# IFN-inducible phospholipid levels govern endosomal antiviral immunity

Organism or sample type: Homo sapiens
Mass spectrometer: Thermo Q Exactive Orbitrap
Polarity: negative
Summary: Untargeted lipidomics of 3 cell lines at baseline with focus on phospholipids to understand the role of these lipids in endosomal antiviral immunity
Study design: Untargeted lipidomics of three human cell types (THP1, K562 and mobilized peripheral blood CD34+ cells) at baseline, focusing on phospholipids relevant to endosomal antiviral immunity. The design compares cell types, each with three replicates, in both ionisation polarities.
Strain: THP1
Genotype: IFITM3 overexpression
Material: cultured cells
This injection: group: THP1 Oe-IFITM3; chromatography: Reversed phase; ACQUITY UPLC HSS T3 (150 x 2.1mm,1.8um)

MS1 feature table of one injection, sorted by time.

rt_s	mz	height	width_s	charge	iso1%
642	522.324	6.6e4	8	-	-
642	190.099	9.2e3	8	-	-
642	238.914	8.2e3	8	-	-
643	942.500	3.8e4	6	-	-
643	939.527	3.6e4	4	-	-
643	517.371	3.3e4	6	-	-
643	861.646	1.7e4	74	-	-
643	694.639	1.4e4	24	-	-
643	895.542	1.3e4	17	-	-
643	203.024	1.1e4	42	-	-
643	747.570	1.1e4	45	-	-
645	786.533	4.7e4	177	1	50
645	711.629	2.4e4	31	1	57
645	878.556	1.7e4	48	-	-
645	820.607	1.5e4	102	1	70
645	494.214	1.0e4	17	-	-
645	201.848	7.8e3	18	-	-
646	818.558	2.4e4	11	1	61
646	802.601	1.7e4	129	-	-
646	832.575	1.2e4	6	-	-
646	844.659	1.2e4	22	-	-
646	205.962	1.1e4	48	-	-
646	161.936	1.1e4	10	-	-
646	455.252	1.0e4	11	-	-
646	728.631	8.9e3	14	-	-
646	817.580	8.9e3	6	-	-
647	799.553	4.0e4	10	-	-
647	475.324	3.0e4	17	-	-
647	801.556	1.1e4	14	-	-
649	174.829	1.6e4	73	-	-
649	397.150	1.4e4	55	-	-
649	914.614	9.5e3	25	-	-
649	439.127	8.8e3	21	-	-
650	813.542	6.7e4	49	-	-
650	915.526	2.7e4	6	-	-
650	693.480	2.2e4	14	-	-
650	918.501	2.1e4	10	-	-
650	405.305	2.0e4	160	-	-
650	901.510	1.6e4	6	-	-
650	579.387	1.3e4	8	-	-
650	237.951	1.1e4	29	-	-
652	719.490	8.6e4	6	1	45
652	867.543	6.5e4	6	-	-
652	1134.793	4.4e4	25	1	70
652	765.587	2.2e4	179	-	-
652	845.523	2.1e4	14	-	-
652	1175.820	1.3e4	7	-	-
652	469.268	1.2e4	21	-	-
652	701.597	1.0e4	32	-	-
653	796.552	6.7e4	53	-	-
653	816.616	6.7e4	121	-	-
653	297.281	6.3e4	7	-	-
653	983.463	4.7e4	8	-	-
653	941.496	4.6e4	7	-	-
653	875.534	4.1e4	6	1	55
653	544.282	3.8e4	89	-	-
653	461.345	3.0e4	8	-	-
653	1198.792	2.7e4	22	-	-
653	844.611	2.4e4	195	1	51
653	1172.772	1.2e4	17	-	-
653	404.106	1.2e4	15	-	-
653	223.935	1.0e4	35	-	-
653	215.052	1.0e4	135	-	-
654	1000.479	3.2e4	6	-	-
654	858.626	1.7e4	116	1	69
654	541.308	1.2e4	50	-	-
654	224.933	1.1e4	32	-	-
654	265.012	9.7e3	10	-	-
656	529.392	2.7e4	6	-	-
656	681.582	1.8e4	18	-	-
656	893.560	1.3e4	6	-	-
656	1262.803	1.3e4	20	-	-
656	270.217	1.1e4	10	-	-
656	283.229	1.1e4	15	-	-
656	707.596	1.0e4	7	-	-
656	154.050	9.8e3	39	-	-
656	571.340	9.7e3	13	-	-
657	791.560	7.1e4	64	1	37
657	941.542	3.8e4	11	1	58
657	1197.783	3.8e4	24	-	-
657	778.600	3.2e4	175	-	-
657	927.526	3.0e4	11	1	59
657	825.569	2.6e4	11	-	-
657	1170.771	2.2e4	21	-	-
657	851.616	1.6e4	79	-	-
657	847.587	1.1e4	35	-	-
659	897.553	6.6e4	11	1	50
659	190.859	3.7e4	157	-	-
659	790.561	3.2e4	172	-	-
659	797.554	3.2e4	46	-	-
659	545.284	1.6e4	71	-	-
659	162.934	1.5e4	120	-	-
659	796.593	1.3e4	14	-	-
659	268.193	1.0e4	15	-	-
660	810.567	5.3e4	52	1	54
660	821.523	4.8e4	8	-	-
660	700.532	4.5e4	160	-	-
660	527.292	1.4e4	89	-	-
660	189.017	1.2e4	20	-	-
660	560.313	9.9e3	13	-	-
661	851.583	8.7e4	7	1	52
661	1179.743	6.7e4	6	-	-
661	619.312	4.2e4	4	-	-
661	172.830	4.0e4	159	-	-
661	651.343	1.2e4	11	-	-
661	276.993	9.6e3	11	-	-
663	217.879	4.5e4	154	-	-
663	799.555	3.3e4	10	-	-
663	702.547	3.2e4	64	1	50
663	192.856	3.1e4	66	-	-
663	353.217	1.1e4	41	-	-
663	231.944	1.0e4	10	-	-
663	295.229	9.7e3	21	-	-
664	842.561	2.0e4	29	-	-
664	158.939	1.1e4	13	-	-
664	311.151	9.9e3	43	-	-
666	736.496	7.9e4	8	1	49
666	733.506	6.8e4	4	-	-
666	895.576	5.7e4	8	1	56
666	856.576	1.5e4	8	-	-
666	750.540	1.2e4	11	-	-
666	163.840	1.1e4	41	-	-
666	1280.003	9.3e3	17	-	-
667	814.542	2.5e4	45	-	-
667	380.161	1.6e4	59	-	-
667	383.145	1.4e4	57	-	-
667	328.185	1.1e4	22	-	-
668	828.489	2.2e4	56	-	-
668	868.575	1.9e4	36	-	-
668	858.589	1.6e4	53	-	-
668	842.632	1.3e4	6	-	-
668	174.002	1.1e4	14	-	-
670	396.148	7.6e4	166	-	-
670	759.522	3.4e4	7	-	-
670	819.543	2.6e4	8	-	-
670	171.885	2.0e4	130	-	-
670	411.167	1.3e4	68	-	-
670	529.391	1.1e4	8	-	-
670	439.127	9.9e3	6	-	-
671	882.587	2.5e4	111	-	-
671	754.506	2.5e4	8	-	-
671	777.591	1.8e4	68	-	-
671	219.876	1.8e4	71	-	-
673	993.574	7.5e4	4	-	-
673	820.576	5.7e4	8	-	-
673	979.558	5.4e4	6	1	61
673	764.583	4.8e4	186	-	-
673	809.521	4.1e4	7	1	80
673	817.619	3.2e4	88	-	-
673	1011.497	2.8e4	6	-	-
673	936.705	1.2e4	11	-	-
673	446.358	1.1e4	18	-	-
674	411.350	6.9e4	8	-	-
674	1002.494	6.2e4	7	1	92
674	425.365	5.0e4	7	-	-
674	1035.544	4.7e4	7	-	-
674	886.648	4.6e4	7	-	-
674	886.466	4.6e4	7	-	-
674	464.128	4.3e4	296	-	-
674	1001.498	4.3e4	4	-	-
674	983.530	4.1e4	7	-	-
674	969.518	4.0e4	7	-	-
674	559.310	3.3e4	90	-	-
674	466.304	2.8e4	108	-	-
674	1055.508	2.7e4	10	-	-
674	646.297	2.0e4	60	-	-
674	404.106	2.0e4	11	-	-
674	194.989	2.0e4	90	-	-
674	519.178	1.6e4	39	-	-
674	1369.923	1.6e4	35	-	-
674	393.286	1.5e4	43	-	-
674	878.668	1.3e4	13	-	-
674	729.631	1.2e4	13	-	-
674	475.177	1.2e4	53	-	-
674	154.050	1.1e4	11	-	-
674	643.380	1.1e4	13	-	-
675	845.558	6.5e4	8	1	39
675	917.541	6.0e4	7	1	56
675	920.516	5.3e4	10	-	-
675	903.524	3.7e4	7	1	69
675	883.580	3.7e4	11	-	-
675	796.516	2.7e4	8	-	-
675	714.511	1.8e4	10	-	-
675	817.579	1.6e4	41	-	-
675	238.871	1.5e4	91	-	-
677	461.335	5.6e4	13	-	-
677	701.538	1.9e4	144	-	-
677	844.573	1.6e4	22	-	-
678	423.422	6.0e4	15	1	32
678	712.496	3.4e4	11	-	-
678	495.305	3.3e4	10	-	-
678	961.479	3.1e4	13	-	-
678	919.512	2.7e4	11	-	-
678	857.561	2.4e4	11	-	-
678	782.573	1.6e4	64	-	-
678	268.069	1.3e4	94	-	-
680	929.541	8.1e4	11	1	59
680	854.597	2.5e4	25	-	-
680	535.388	1.4e4	70	-	-
680	1365.981	1.3e4	11	-	-
